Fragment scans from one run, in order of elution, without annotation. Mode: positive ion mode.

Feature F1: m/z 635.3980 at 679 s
m/e|norm. int.
101.0589|334
174.0233|449
263.0960|334
296.2099|522
338.1396|304
391.3075|319
420.9338|334
434.2976|421
472.4471|319
474.8551|362
475.3396|348
481.2911|348
488.3447|435
495.4102|1000
496.4228|334
538.3393|377
584.3703|710
591.3539|319
602.3782|362
606.5994|710
612.2924|478
626.4848|348

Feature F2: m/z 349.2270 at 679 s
m/e|norm. int.
85.1060|400
105.0744|316
107.0859|432
111.1174|263
117.0475|411
119.0837|474
133.0703|421
140.0089|1000
145.0641|295
179.0735|242
181.0866|263
186.1260|242
191.0751|263
199.1139|309
203.1816|400
215.1858|232
277.1356|453
279.1410|232
307.1310|548
309.2981|358
321.2157|484
349.2296|490

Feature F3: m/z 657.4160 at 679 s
m/e|norm. int.
89.0648|77
137.0632|26
175.0915|26
239.1581|33
278.1530|21
284.1188|22
293.1976|25
301.6924|22
302.0814|25
337.6982|33
343.2054|37
406.4521|26
441.1198|22
490.2630|22
501.3383|30
576.2202|39
577.3658|70
602.3995|27
608.0438|26
616.9355|37
639.2860|23
657.4227|1000

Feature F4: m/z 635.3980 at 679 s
m/e|norm. int.
119.0867|375
294.2792|328
303.0955|328
320.2210|375
333.1762|344
353.2042|375
366.4241|359
371.1535|328
495.3898|354
495.4046|753
495.4261|687
496.3177|500
534.2411|828
538.4159|344
546.8433|344
549.5036|1000
577.3124|422
589.3959|625
601.3050|359
605.8566|375
607.3578|344
608.3705|391

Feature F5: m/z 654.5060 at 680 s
m/e|norm. int.
131.0906|63
174.1374|68
178.1213|106
186.1208|70
206.0821|75
301.0767|82
370.0481|70
373.7402|68
375.2317|72
384.3528|106
385.3782|109
389.2571|68
490.4089|1000
490.5163|70
491.4109|335
543.1765|97
556.9028|142
599.2615|227
600.6410|82
609.2130|133
618.3918|140
654.5115|297

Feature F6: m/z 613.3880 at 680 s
m/e|norm. int.
87.0889|304
171.1047|221
174.0637|221
199.0872|267
287.1335|258
302.0847|249
337.2649|820
415.2179|221
450.4131|1000
450.4315|295
450.4677|267
450.4910|267
457.7445|304
473.2307|479
473.3461|276
530.3691|258
544.9991|396
547.0957|313
570.3859|295
574.3029|258
579.4083|599
605.9473|258

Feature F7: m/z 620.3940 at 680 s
m/e|norm. int.
101.0612|252
133.1128|244
173.1286|171
191.1224|236
261.2264|415
309.1732|195
323.1387|268
347.2713|187
378.1540|179
392.3297|268
420.4650|211
443.2519|203
451.7075|276
475.4545|472
493.3150|1000
537.9558|187
541.7672|187
551.3897|203
558.3800|309
579.2914|195
600.5079|203
602.3842|317

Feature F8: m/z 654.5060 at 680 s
m/e|norm. int.
117.0971|116
229.0909|133
289.0461|244
359.2043|158
363.2383|133
376.3213|184
384.3692|176
384.8556|111
467.3417|287
476.4590|141
487.1398|116
489.4062|111
490.4051|1000
490.4293|282
491.4080|305
543.1938|527
599.2397|218
599.2661|249
610.5724|120
613.2286|163
617.2840|111
620.4251|308

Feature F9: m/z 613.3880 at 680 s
m/e|norm. int.
89.0563|299
123.0839|205
131.0674|252
133.0893|378
149.0972|228
175.1283|181
225.1844|213
233.1825|370
329.0921|236
385.1857|197
393.0749|283
406.4395|189
415.2513|213
450.4031|691
450.4253|318
450.4731|1000
473.3349|873
475.8082|260
567.2512|189
572.1306|323
572.2900|228
596.4961|299

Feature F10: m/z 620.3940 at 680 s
m/e|norm. int.
127.1174|245
133.0673|286
157.0961|1000
195.0977|276
231.0366|224
232.1375|337
273.1032|296
279.1471|235
289.2166|214
313.9094|235
392.3253|286
411.2261|296
436.2730|255
448.7317|214
467.9785|245
560.0872|276
575.1542|235
579.3810|286
585.2588|224
602.3596|337
603.3555|276
609.4312|306

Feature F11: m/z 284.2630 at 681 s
m/e|norm. int.
83.0480|38
88.0782|95
102.0882|68
108.0923|38
116.1092|48
123.1214|63
147.0819|41
147.0933|65
158.1073|36
165.0691|62
171.1058|141
172.1764|64
199.1487|37
213.0667|164
214.0685|52
226.0717|46
227.0833|39
228.2323|1000
229.2332|84
229.2478|49
268.1243|78
269.1190|83

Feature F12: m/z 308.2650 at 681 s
m/e|norm. int.
79.0585|344
81.0702|838
93.0732|877
95.0822|1000
95.0895|732
98.9828|620
105.0683|393
107.0913|439
109.1017|955
111.0805|263
114.0903|240
119.0860|480
123.1177|279
133.0999|508
135.1228|740
137.0941|324
149.1331|311
201.1363|307
209.1904|240
226.2216|257
239.1799|302
264.1707|257

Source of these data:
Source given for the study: cover crops
Preparation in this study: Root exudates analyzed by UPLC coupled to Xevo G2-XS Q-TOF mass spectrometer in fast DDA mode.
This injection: material: root exudate
Study: CoverCrop RootExudates LCMS/MS DDA
Keywords: cover crops
